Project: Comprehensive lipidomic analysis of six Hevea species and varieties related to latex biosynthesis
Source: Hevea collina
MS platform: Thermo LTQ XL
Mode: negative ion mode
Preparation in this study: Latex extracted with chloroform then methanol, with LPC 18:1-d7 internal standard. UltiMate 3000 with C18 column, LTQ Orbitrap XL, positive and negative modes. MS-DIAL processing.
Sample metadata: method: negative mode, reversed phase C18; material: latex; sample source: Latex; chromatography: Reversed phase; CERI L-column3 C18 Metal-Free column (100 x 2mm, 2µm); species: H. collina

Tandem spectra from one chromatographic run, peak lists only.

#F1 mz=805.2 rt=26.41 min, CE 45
m/e|abundance
113.6|53.32
119.8|50.54
217.7|58.64
250.6|66.94
273.1|57.18
274.6|52.49
373.5|62.65
377.8|51.76
427.0|53.27
550.7|59.86
648.8|50.15
659.7|50.20
687.6|60.45
689.6|63.38
805.2|100.00

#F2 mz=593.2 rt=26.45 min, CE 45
m/e|abundance
119.4|21.20
126.7|21.98
150.1|19.63
187.3|19.52
190.9|24.38
196.1|20.41
234.4|22.81
288.5|20.73
321.2|19.40
321.7|21.06
359.4|24.07
372.7|20.80
593.2|100.00

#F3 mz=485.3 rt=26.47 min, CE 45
m/e|abundance
100.4|25.05
103.0|30.71
122.1|25.78
124.7|32.13
127.2|33.30
193.0|25.59
193.7|25.07
209.6|24.40
229.7|26.44
253.0|28.08
347.3|25.61
459.9|35.40
485.3|100.00

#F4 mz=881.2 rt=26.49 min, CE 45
m/e|abundance
102.4|56.30
108.0|50.83
109.8|41.04
111.5|45.58
131.2|47.88
148.8|44.80
162.2|47.05
174.2|47.27
212.7|50.20
229.6|47.85
233.0|45.09
233.6|64.55
268.7|50.78
360.7|54.39
881.2|100.00

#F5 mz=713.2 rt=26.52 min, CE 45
m/e|abundance
126.8|22.31
148.2|21.78
150.1|18.60
172.8|17.77
198.9|17.58
211.7|17.72
227.6|17.90
234.7|20.47
255.7|19.46
261.1|18.81
287.1|19.23
331.0|18.70
415.8|21.03
501.3|21.00
588.8|18.25
669.2|28.42
670.2|24.33
713.2|100.00

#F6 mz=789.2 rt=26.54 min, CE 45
m/e|abundance
118.7|10.78
142.9|10.60
173.2|11.23
211.0|13.23
237.4|11.31
241.7|10.74
254.1|10.66
278.9|10.33
291.8|12.30
334.4|10.30
393.9|10.77
427.6|10.96
444.5|12.05
457.5|11.79
491.0|10.27
615.6|10.28
627.8|11.05
789.2|100.00

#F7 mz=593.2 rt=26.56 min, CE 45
m/e|abundance
118.6|27.98
121.3|30.20
174.4|25.93
210.8|30.76
227.4|29.10
263.1|30.08
299.9|30.08
356.4|28.03
379.7|31.08
441.5|24.49
540.0|27.34
578.4|29.57
593.2|100.00

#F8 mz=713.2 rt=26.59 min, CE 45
m/e|abundance
111.2|17.50
114.4|20.76
165.7|23.41
169.3|20.85
189.0|21.17
189.1|17.49
196.6|21.77
211.1|23.08
254.1|19.02
293.5|24.11
476.7|18.43
595.7|20.21
669.2|37.38
688.5|19.15
713.2|100.00

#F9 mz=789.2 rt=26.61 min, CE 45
m/e|abundance
103.7|12.89
133.6|12.66
137.5|13.27
144.7|11.73
167.1|13.92
184.5|12.13
202.4|15.26
204.4|12.24
210.1|13.64
227.5|12.29
249.1|12.37
332.8|12.44
405.3|13.12
419.6|13.22
536.1|12.94
768.4|12.18
787.5|13.04
789.2|100.00

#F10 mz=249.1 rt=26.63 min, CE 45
m/e|abundance
104.9|79.93
124.4|85.45
126.7|84.62
136.5|90.04
181.3|97.90
188.1|100.00
188.2|80.96
192.4|87.26
194.4|81.40
196.9|99.27
218.9|81.64

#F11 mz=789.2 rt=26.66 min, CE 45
m/e|abundance
104.4|11.27
106.0|11.68
107.3|13.34
122.2|11.76
150.2|11.55
151.6|12.78
178.6|12.01
213.8|14.25
241.0|12.13
250.2|14.18
261.8|12.77
279.6|12.26
316.0|11.36
333.9|13.07
372.5|13.40
532.5|13.78
562.1|12.72
789.2|100.00

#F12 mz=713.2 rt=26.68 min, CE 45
m/e|abundance
106.1|17.32
106.7|18.08
110.2|17.70
133.3|18.13
140.2|17.26
143.2|19.76
152.4|17.48
158.1|20.63
174.4|16.98
215.5|19.47
230.1|17.26
285.6|19.37
297.4|18.49
350.1|18.73
507.2|18.75
518.0|19.85
669.2|36.45
713.2|100.00

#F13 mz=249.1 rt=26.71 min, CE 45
m/e|abundance
101.5|76.42
104.3|81.49
114.4|91.50
121.0|86.43
169.2|91.21
169.3|88.67
174.5|90.72
183.3|100.00
197.0|89.50
199.2|93.75
234.0|93.75

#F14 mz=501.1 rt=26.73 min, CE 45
m/e|abundance
144.7|41.41
198.1|38.60
284.9|32.23
286.6|30.66
294.4|35.21
380.3|41.70
452.9|38.82
501.1|100.00

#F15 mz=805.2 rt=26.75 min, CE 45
m/e|abundance
100.5|50.15
110.9|50.88
119.9|49.41
122.0|62.79
127.7|54.15
129.1|51.66
159.5|62.94
205.5|55.96
244.0|54.00
338.7|53.61
351.4|55.57
418.0|61.72
455.1|57.52
556.5|56.45
628.7|56.79
701.7|50.88
751.4|53.47
805.2|100.00

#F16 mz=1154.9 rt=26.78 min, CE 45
m/e|abundance
159.5|71.68
161.0|65.82
161.8|67.19
175.2|56.45
188.3|65.72
211.2|72.46
250.9|58.84
279.6|63.38
288.2|100.00
295.3|59.91
339.9|69.68
340.8|75.54
447.5|79.05
456.1|61.96
520.2|71.58
574.3|71.78
1022.5|67.04

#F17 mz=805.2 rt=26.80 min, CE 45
m/e|abundance
102.3|50.00
106.4|46.19
110.3|37.87
112.6|47.83
136.3|40.50
147.8|35.38
160.8|54.69
189.8|43.02
276.6|48.88
279.4|37.18
320.2|37.21
324.6|38.50
388.7|42.58
438.0|42.65
446.1|46.44
586.4|40.14
644.2|40.77
805.2|100.00

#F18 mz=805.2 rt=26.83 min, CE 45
m/e|abundance
102.3|68.16
106.5|50.15
117.2|57.08
120.1|50.98
130.4|53.61
144.4|57.81
144.6|49.34
172.1|54.44
201.4|53.32
293.1|51.51
309.8|50.88
321.6|55.08
357.5|61.67
552.8|54.74
678.5|58.94
805.2|100.00

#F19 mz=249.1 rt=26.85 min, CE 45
m/e|abundance
106.9|29.66
108.0|31.45
160.3|26.54
161.7|29.81
189.5|30.57
201.3|29.74
249.1|100.00

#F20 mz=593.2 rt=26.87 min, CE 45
m/e|abundance
102.2|23.89
135.3|20.91
150.5|23.23
176.4|28.10
198.4|22.92
217.0|29.42
277.9|25.51
279.0|29.17
283.3|23.45
389.3|26.59
401.5|28.39
593.2|100.00

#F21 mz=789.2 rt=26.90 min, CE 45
m/e|abundance
107.0|10.89
122.2|10.36
131.3|13.07
149.9|11.68
208.5|10.90
235.8|14.49
238.3|11.40
267.0|9.94
270.7|11.24
299.9|14.04
397.3|12.05
563.8|13.70
574.4|11.14
658.8|11.21
789.2|100.00

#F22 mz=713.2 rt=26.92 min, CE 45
m/e|abundance
112.4|13.20
122.3|14.11
157.8|17.37
182.1|14.49
211.9|14.75
247.5|16.60
331.5|15.42
371.6|15.37
411.2|15.09
474.8|14.40
476.4|12.82
476.4|12.68
488.1|15.87
528.0|17.53
570.1|15.45
669.2|43.65
670.2|24.56
713.2|100.00

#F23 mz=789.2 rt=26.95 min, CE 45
m/e|abundance
100.0|10.83
105.9|9.97
112.6|10.05
113.0|11.27
113.6|10.22
150.1|10.85
166.1|11.43
170.1|10.74
208.8|10.17
222.4|10.66
237.6|10.75
273.9|12.84
365.4|10.69
574.6|9.53
601.8|10.22
772.5|11.20
776.9|12.51
789.2|100.00

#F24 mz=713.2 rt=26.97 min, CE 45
m/e|abundance
102.5|15.34
106.1|14.38
110.6|16.24
122.1|15.82
123.3|18.40
133.4|20.08
139.7|15.14
183.9|19.93
242.3|17.42
288.1|16.28
293.0|17.13
303.0|15.83
304.2|17.80
367.0|15.55
457.0|17.54
669.2|54.88
672.9|15.09
713.2|100.00

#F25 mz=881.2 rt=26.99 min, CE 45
m/e|abundance
129.4|38.38
130.6|39.16
145.5|40.06
150.3|46.41
172.2|46.78
172.2|43.60
180.1|38.26
231.8|42.70
276.6|37.55
328.9|40.21
336.6|39.58
337.2|39.01
429.6|41.70
473.6|38.38
725.1|43.55
768.2|39.18
871.0|39.67
881.2|100.00

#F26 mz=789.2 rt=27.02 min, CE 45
m/e|abundance
104.1|11.96
116.5|10.58
120.5|9.56
121.8|11.02
159.3|11.22
164.9|10.53
166.2|11.01
189.6|13.77
218.0|12.83
297.8|10.22
299.7|9.48
350.0|10.95
376.5|10.18
434.7|11.55
473.2|12.24
699.7|11.30
770.5|9.56
789.2|100.00

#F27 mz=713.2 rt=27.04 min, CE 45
m/e|abundance
102.8|24.05
103.0|25.54
142.8|22.55
154.6|28.52
185.1|22.27
196.5|23.78
226.9|23.36
273.3|22.49
288.5|22.86
295.5|22.77
356.1|22.74
385.5|24.46
387.3|24.50
481.5|24.07
524.4|24.13
641.0|25.05
670.2|24.00
713.2|100.00

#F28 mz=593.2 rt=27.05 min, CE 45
m/e|abundance
117.6|25.76
137.4|24.51
148.4|23.62
151.6|20.03
156.5|21.68
162.3|23.69
181.0|23.24
206.4|23.19
221.8|25.76
299.8|22.84
306.1|21.92
354.7|22.16
360.4|25.46
367.6|23.82
370.6|23.79
593.2|100.00

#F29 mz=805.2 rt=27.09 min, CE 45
m/e|abundance
128.8|36.79
152.2|42.70
176.0|36.57
176.2|30.08
180.3|33.03
194.3|31.86
201.7|37.65
208.2|36.11
321.0|37.28
358.1|32.54
437.3|33.94
462.8|33.84
541.4|33.91
609.1|35.18
679.2|32.18
795.2|33.59
805.2|100.00

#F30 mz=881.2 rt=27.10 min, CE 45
m/e|abundance
126.0|32.59
152.1|31.18
153.6|24.35
168.5|31.03
172.2|23.84
173.9|23.89
181.9|25.29
252.4|33.37
282.4|27.81
334.0|24.23
481.8|26.34
561.1|25.15
586.8|27.20
721.4|25.51
751.8|24.80
881.2|100.00
